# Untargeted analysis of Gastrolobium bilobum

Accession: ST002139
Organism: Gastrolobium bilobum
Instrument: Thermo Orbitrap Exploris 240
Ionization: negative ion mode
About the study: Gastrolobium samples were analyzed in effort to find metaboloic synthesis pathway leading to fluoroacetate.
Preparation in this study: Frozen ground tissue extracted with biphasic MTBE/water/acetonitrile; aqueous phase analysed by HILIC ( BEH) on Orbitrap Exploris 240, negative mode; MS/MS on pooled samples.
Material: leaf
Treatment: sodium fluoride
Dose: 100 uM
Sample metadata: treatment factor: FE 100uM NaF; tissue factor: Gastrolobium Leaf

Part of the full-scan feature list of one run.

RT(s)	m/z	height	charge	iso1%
128	243.035	3.8e5	-	-
128	401.130	2.9e5	-	-
128	327.093	2.7e5	-	-
128	357.104	2.6e5	-	-
128	355.046	2.3e5	-	-
128	185.947	1.7e5	-	-
128	325.078	1.2e5	-	-
128	441.071	1.1e5	-	-
128	383.963	6.8e4	-	-
128	448.032	5.9e4	-	-
128	301.948	3.4e5	-	-
128	188.942	2.9e5	-	-
128	249.942	1.8e5	-	-
128	186.934	1.5e5	-	-
128	341.095	1.3e5	-	-
128	267.953	1.2e5	-	-
128	385.085	8.9e4	-	-
128	311.085	7.4e4	-	-
128	339.037	6.8e4	-	-
128	233.930	6.5e5	-	-
128	367.075	4.0e5	-	-
128	549.138	3.1e5	-	-
128	238.043	3.0e5	-	-
128	274.973	2.1e5	-	-
128	173.009	1.8e5	-	-
128	571.120	1.2e5	-	-
128	143.952	1.2e5	-	-
128	227.054	1.1e5	-	-
128	309.069	8.8e4	-	-
128	193.026	8.1e4	-	-
128	385.123	3.6e5	1	14
128	89.036	3.0e5	-	-
128	289.040	2.0e5	-	-
128	527.156	1.9e5	-	-
128	176.044	1.2e5	-	-
128	141.936	9.8e4	-	-
128	389.058	9.6e4	-	-
128	401.094	8.8e4	-	-
128	189.940	7.8e4	-	-
128	115.015	6.5e4	-	-
128	355.111	6.3e4	-	-
128	129.019	3.4e5	-	-
128	438.112	2.8e5	-	-
128	93.021	1.7e5	-	-
128	425.076	1.3e5	-	-
128	158.021	1.2e5	-	-
128	175.942	1.1e5	-	-
128	189.946	5.5e4	-	-
128	307.101	2.4e5	-	-
128	157.931	1.1e5	-	-
128	493.073	1.0e5	-	-
128	115.004	8.8e4	-	-
128	207.051	6.7e4	-	-
128	165.045	6.6e4	-	-
128	114.020	6.1e4	-	-
129	166.044	1.8e5	-	-
129	483.118	1.4e5	-	-
129	345.056	1.1e5	-	-
129	227.060	1.1e5	-	-
129	193.035	9.7e4	-	-
129	527.119	9.6e4	-	-
129	189.040	8.2e4	-	-
129	319.026	8.1e4	-	-
129	105.019	5.5e4	-	-
129	297.031	1.7e5	-	-
129	397.070	1.6e5	-	-
129	404.028	1.4e5	-	-
129	116.929	9.5e4	-	-
129	349.036	8.7e4	-	-
129	168.971	6.6e4	-	-
129	99.009	6.5e4	-	-
129	315.042	4.7e5	-	-
129	353.069	4.5e5	-	-
129	363.025	2.8e5	-	-
129	439.117	2.5e5	-	-
129	301.056	1.1e5	-	-
129	473.163	1.1e5	-	-
129	269.980	9.3e4	-	-
129	449.073	8.9e4	-	-
129	416.093	7.4e4	-	-
129	189.005	6.5e4	-	-
129	193.060	4.3e5	1	14
129	317.979	1.5e5	-	-
129	388.022	8.2e4	-	-
129	273.020	5.5e4	-	-
129	345.092	3.8e5	-	-
129	267.021	2.3e5	-	-
129	216.024	2.1e5	-	-
129	517.060	1.1e5	-	-
129	507.105	8.3e4	-	-
129	202.072	6.1e4	-	-
129	166.994	6.0e4	-	-
129	388.132	5.5e4	-	-
129	273.979	1.5e5	-	-
129	421.057	9.0e4	-	-
129	230.971	8.5e4	-	-
130	335.008	8.5e4	-	-
130	112.015	5.5e4	-	-
130	383.084	2.9e5	1	25
130	300.082	2.0e5	-	-
130	322.063	1.4e5	-	-
130	338.109	2.7e5	-	-
130	360.091	1.1e5	-	-
130	231.023	1.1e5	-	-
130	248.922	8.7e4	-	-
130	331.984	6.0e5	1	15
130	254.052	4.1e5	-	-
130	271.087	3.4e5	-	-
130	180.981	2.6e5	-	-
130	128.035	2.3e5	-	-
130	129.019	2.0e5	-	-
130	286.974	1.8e5	-	-
130	337.063	1.3e5	-	-
130	231.944	1.3e5	-	-
130	355.046	1.2e5	-	-
130	326.110	8.3e4	-	-
130	142.945	6.5e4	-	-
130	390.051	5.9e4	-	-
130	266.070	4.9e5	1	23
130	390.870	3.4e5	-	-
130	315.081	2.0e5	-	-
130	210.070	1.8e5	-	-
130	203.937	1.3e5	-	-
130	454.120	1.2e5	-	-
130	311.110	5.5e5	1	14
130	170.057	5.3e5	-	-
130	214.033	2.7e5	-	-
130	236.015	2.2e5	-	-
130	237.062	1.7e5	-	-
130	290.952	1.2e5	-	-
130	245.971	1.1e5	-	-
130	362.876	1.0e5	-	-
130	304.003	9.3e4	-	-
130	117.019	6.7e4	-	-
131	89.024	5.0e5	-	-
131	135.030	3.6e5	-	-
131	343.046	1.6e5	-	-
131	68.002	1.1e5	-	-
131	128.960	8.0e4	-	-
131	209.060	6.1e4	-	-
131	227.054	9.7e4	-	-
131	248.960	1.4e5	-	-
131	161.046	8.1e4	-	-
131	105.019	7.4e4	-	-
131	194.989	5.5e4	-	-
131	547.188	5.8e4	-	-
131	288.955	1.1e5	-	-
131	289.040	6.4e4	-	-
131	68.996	1.1e5	-	-
132	405.101	4.5e5	1	24
132	461.151	2.7e5	-	-
132	269.088	1.7e5	-	-
132	305.064	1.1e5	-	-
132	455.102	7.8e4	-	-
132	250.018	7.6e4	-	-
132	332.084	1.4e5	-	-
132	277.037	1.2e5	-	-
132	249.015	6.3e4	-	-
132	387.115	2.7e5	1	17
132	404.105	1.7e5	-	-
132	533.172	1.3e5	1	31
132	377.086	8.7e4	-	-
132	132.992	3.4e5	-	-
132	547.188	8.0e4	-	-
132	418.120	1.2e5	-	-
132	469.117	6.7e4	-	-
133	183.000	7.0e4	-	-
133	476.102	7.2e4	-	-
133	144.923	5.6e4	-	-
133	292.005	6.4e4	-	-
133	226.996	1.3e5	-	-
133	186.934	5.9e4	-	-
133	240.871	5.7e4	-	-
133	420.013	5.6e4	-	-
133	330.044	5.2e5	1	15
133	254.052	4.2e5	-	-
133	525.121	3.2e5	-	-
133	454.120	3.0e5	-	-
133	233.930	2.8e5	-	-
133	305.049	2.7e5	-	-
133	202.036	1.8e5	-	-
133	188.942	1.6e5	-	-
133	158.046	1.6e5	-	-
133	547.103	1.5e5	-	-
133	254.015	1.5e5	-	-
133	248.922	1.4e5	-	-
133	356.979	8.6e4	-	-
133	231.916	8.5e4	-	-
133	218.067	7.6e4	-	-
133	429.969	7.2e4	-	-
133	339.838	6.9e4	-	-
133	391.871	6.4e4	-	-
133	249.942	6.2e4	-	-
133	185.947	5.9e4	-	-
133	361.982	1.2e5	-	-
133	352.026	1.2e5	-	-
133	347.034	8.4e4	-	-
133	398.032	8.3e4	-	-
133	157.931	5.6e4	-	-
134	535.188	1.4e5	-	-
134	311.006	6.7e4	-	-
134	406.120	1.8e5	-	-
134	379.101	1.1e5	-	-
134	305.013	8.6e4	-	-
134	343.125	1.0e5	-	-
134	389.130	1.5e5	-	-
134	457.117	5.8e4	-	-
134	327.031	1.8e5	-	-
134	326.903	1.3e5	-	-
134	367.907	9.8e4	-	-
134	259.044	7.0e5	1	11
134	258.916	1.4e5	-	-
134	68.996	1.1e5	-	-
134	328.904	6.1e4	-	-
135	352.050	8.9e4	-	-
135	306.077	7.0e4	-	-
135	403.047	1.1e5	-	-
135	366.997	8.5e4	-	-
135	335.060	4.1e5	1	10
135	68.996	8.9e4	-	-
135	404.105	1.4e5	-	-
135	387.114	1.4e5	-	-
135	377.086	9.8e4	-	-
136	401.130	1.7e5	-	-
136	418.120	1.5e5	-	-
136	187.120	1.1e5	-	-
136	290.981	8.6e4	-	-
136	180.900	6.8e4	-	-
136	170.871	6.4e4	-	-
136	146.966	4.6e5	-	-
136	129.976	1.2e5	-	-
136	180.973	1.1e5	-	-
136	469.118	7.4e4	-	-
136	547.188	5.6e4	-	-
136	197.963	1.7e5	-	-
136	394.891	1.0e5	-	-
136	68.996	7.5e4	-	-
136	260.916	9.5e4	-	-
136	254.927	5.8e4	-	-
137	305.049	3.6e5	1	13
137	248.922	1.9e5	-	-
137	284.916	1.2e5	-	-
137	227.033	6.0e4	-	-
137	311.015	6.0e4	-	-
137	132.030	2.9e5	-	-
137	147.030	2.2e5	-	-
137	196.894	1.7e5	-	-
137	355.046	1.5e5	-	-
137	173.009	9.0e4	-	-
137	157.931	8.6e4	-	-
137	203.937	8.5e4	-	-
137	325.078	7.1e4	-	-
137	68.996	7.0e4	-	-
137	209.030	6.8e4	-	-
137	233.930	4.8e5	1	7
137	331.984	4.5e5	1	18
137	336.887	1.5e5	-	-
137	230.007	1.4e5	-	-
137	142.975	1.1e5	-	-
137	305.885	7.4e4	-	-
137	357.104	7.1e4	-	-
137	198.918	6.5e4	-	-
137	292.923	3.7e5	-	-
137	176.936	3.4e5	-	-
137	237.898	3.1e5	-	-
137	412.882	2.0e5	-	-
137	135.030	1.4e5	-	-
137	196.976	1.3e5	-	-
137	434.864	1.0e5	-	-
137	263.017	9.8e4	-	-
137	186.934	8.2e4	-	-
137	175.942	7.5e4	-	-
137	388.875	6.9e4	-	-
137	408.881	6.7e4	-	-
137	293.028	6.6e4	-	-
137	141.936	6.3e4	-	-
137	368.825	6.2e4	-	-
137	390.870	3.9e5	1	36
137	210.962	3.4e5	-	-
137	314.905	3.2e5	-	-
137	159.965	1.4e5	-	-
137	185.947	1.3e5	-	-
137	249.942	1.3e5	-	-
137	260.959	1.2e5	-	-
137	267.953	1.0e5	-	-
137	189.940	6.7e4	-	-
137	234.761	5.8e4	-	-
138	362.875	3.7e5	1	32
138	216.928	2.7e5	-	-
138	182.013	2.4e5	-	-
138	134.018	1.3e5	-	-
138	207.015	1.3e5	-	-
138	138.860	9.3e4	-	-
138	200.986	8.3e4	-	-
138	142.945	7.2e4	-	-
138	188.942	2.1e5	1	19
138	294.871	9.6e4	-	-
138	143.952	9.0e4	-	-
138	444.820	7.8e4	-	-
138	234.832	5.7e4	-	-
138	255.055	9.7e4	-	-
138	466.801	5.5e4	-	-
138	182.978	9.3e4	-	-
138	316.853	8.9e4	-	-
138	346.978	8.7e4	-	-
138	346.843	7.5e4	-	-
138	80.975	1.3e5	-	-
138	218.965	1.3e5	-	-
138	82.972	7.1e4	-	-
138	242.900	6.3e4	-	-
138	164.957	2.3e5	-	-
138	224.804	5.9e4	-	-
139	136.863	4.2e5	-	-
139	264.882	1.3e5	-	-
139	159.887	7.6e4	-	-
139	332.869	6.5e4	-	-
139	333.060	5.9e4	-	-
140	146.966	2.8e5	-	-
140	68.996	9.5e4	-	-
140	326.903	7.5e4	-	-
140	155.874	7.5e4	-	-
140	203.020	8.8e4	-	-
140	276.034	3.1e5	-	-
140	131.082	2.1e5	-	-
140	154.062	9.7e4	-	-
140	191.045	8.1e4	-	-
140	149.046	2.9e5	-	-
140	170.057	2.4e5	-	-
140	129.019	9.6e4	-	-
140	68.996	9.3e4	-	-
140	275.029	6.0e4	-	-
140	99.009	5.6e4	-	-
141	179.056	5.2e5	1	8
141	209.067	5.0e5	-	-
141	132.992	4.2e5	-	-
141	347.216	1.7e5	-	-
141	319.035	1.6e5	-	-
141	271.081	1.4e5	-	-
141	293.063	9.0e4	-	-
141	309.079	8.9e4	-	-
141	191.068	8.3e4	-	-
141	387.115	6.8e4	-	-
141	445.193	6.2e4	-	-
141	174.101	5.6e4	-	-
141	259.044	4.8e5	1	10
141	93.008	4.4e5	-	-
141	241.092	3.9e5	1	13
141	393.222	1.1e5	-	-
141	163.061	1.1e5	-	-
141	321.035	1.0e5	-	-
141	183.000	9.8e4	-	-
141	387.022	9.6e4	-	-
141	219.015	8.6e4	-	-
141	369.198	7.6e4	-	-
141	219.110	6.9e4	-	-
141	248.960	6.4e4	-	-
141	229.009	5.7e4	-	-
141	129.976	8.9e4	-	-
141	323.031	6.3e4	-	-
141	225.062	6.0e4	-	-
141	68.996	1.1e5	-	-
141	180.973	6.7e4	-	-
141	389.023	6.1e4	-	-
141	197.963	9.4e4	-	-
141	238.870	6.0e4	-	-
141	146.923	6.9e5	-	-
141	93.008	4.6e5	-	-
142	182.977	8.5e4	-	-
142	488.789	1.3e5	-	-
142	410.842	8.0e4	-	-
142	198.895	7.1e4	-	-
142	227.056	6.0e4	-	-
142	100.905	5.7e4	-	-
142	148.919	4.3e5	-	-
142	235.926	3.3e5	-	-
142	338.859	2.9e5	1	10
142	104.929	8.8e4	-	-
142	486.790	8.4e4	-	-
142	390.841	7.5e4	-	-
142	211.915	7.3e4	-	-
142	392.838	6.3e4	-	-
142	148.939	2.7e5	-	-
142	344.851	2.1e5	-	-
142	102.934	2.0e5	-	-
142	130.940	1.4e5	-	-
142	490.785	1.3e5	1	17
142	285.908	1.3e5	-	-
142	408.847	1.2e5	-	-
142	196.922	1.1e5	-	-
142	150.935	1.0e5	-	-
142	190.888	1.0e5	-	-
142	357.849	7.5e4	-	-
142	150.916	6.2e4	-	-
142	332.827	5.5e4	-	-
142	335.891	7.4e4	-	-
142	100.905	6.6e4	-	-
142	239.903	6.4e4	-	-
142	173.926	6.2e4	-	-
142	225.897	5.9e4	-	-
142	330.830	5.6e4	-	-
